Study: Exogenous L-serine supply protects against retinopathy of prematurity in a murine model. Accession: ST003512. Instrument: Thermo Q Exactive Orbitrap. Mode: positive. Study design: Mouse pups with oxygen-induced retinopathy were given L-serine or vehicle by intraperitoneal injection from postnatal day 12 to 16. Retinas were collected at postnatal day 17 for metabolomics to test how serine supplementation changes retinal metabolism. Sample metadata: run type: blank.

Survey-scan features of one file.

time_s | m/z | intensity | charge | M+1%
1095 | 400.8865 | 6.5e3 | - | -
1095 | 133.0970 | 5.6e3 | - | -
1096 | 235.1685 | 7.4e3 | - | -
1096 | 267.1080 | 6.7e3 | - | -
1097 | 134.0810 | 6.3e3 | - | -
1100 | 236.8986 | 7.1e3 | - | -
1102 | 148.0964 | 5.8e3 | - | -
1103 | 212.0942 | 9.6e3 | - | -
1103 | 172.1691 | 6.4e3 | - | -
1103 | 313.9118 | 5.9e3 | - | -
1104 | 110.0602 | 7.0e3 | - | -
1106 | 242.1046 | 6.1e3 | - | -
1109 | 187.1436 | 6.0e3 | - | -
1110 | 231.0537 | 7.8e3 | - | -
1110 | 118.0319 | 7.2e3 | - | -
1110 | 266.0739 | 6.0e3 | - | -
1110 | 251.1763 | 6.0e3 | - | -
1111 | 75.0558 | 7.4e3 | - | -
1111 | 114.1114 | 6.1e3 | - | -
1111 | 400.8864 | 5.9e3 | - | -
1113 | 152.0913 | 3.9e4 | - | -
1114 | 97.0400 | 5.7e3 | - | -
1115 | 240.0002 | 3.4e4 | - | -
1115 | 145.1080 | 1.4e4 | - | -
1115 | 74.0853 | 1.2e4 | - | -
1115 | 274.2731 | 6.5e3 | - | -
1115 | 198.9704 | 6.4e3 | - | -
1115 | 243.2060 | 6.2e3 | - | -
1115 | 287.2360 | 5.8e3 | - | -
1115 | 142.0860 | 5.8e3 | - | -
1115 | 73.0766 | 5.7e3 | - | -
1115 | 314.2680 | 5.7e3 | - | -
1117 | 144.9500 | 2.8e4 | - | -
1117 | 225.0938 | 1.0e4 | - | -
1117 | 145.1332 | 6.6e3 | - | -
1117 | 279.2309 | 5.6e3 | - | -
1118 | 105.9536 | 4.2e4 | - | -
1118 | 304.2473 | 6.3e3 | - | -
1118 | 136.1118 | 6.2e3 | - | -
1120 | 220.9247 | 3.9e4 | - | -
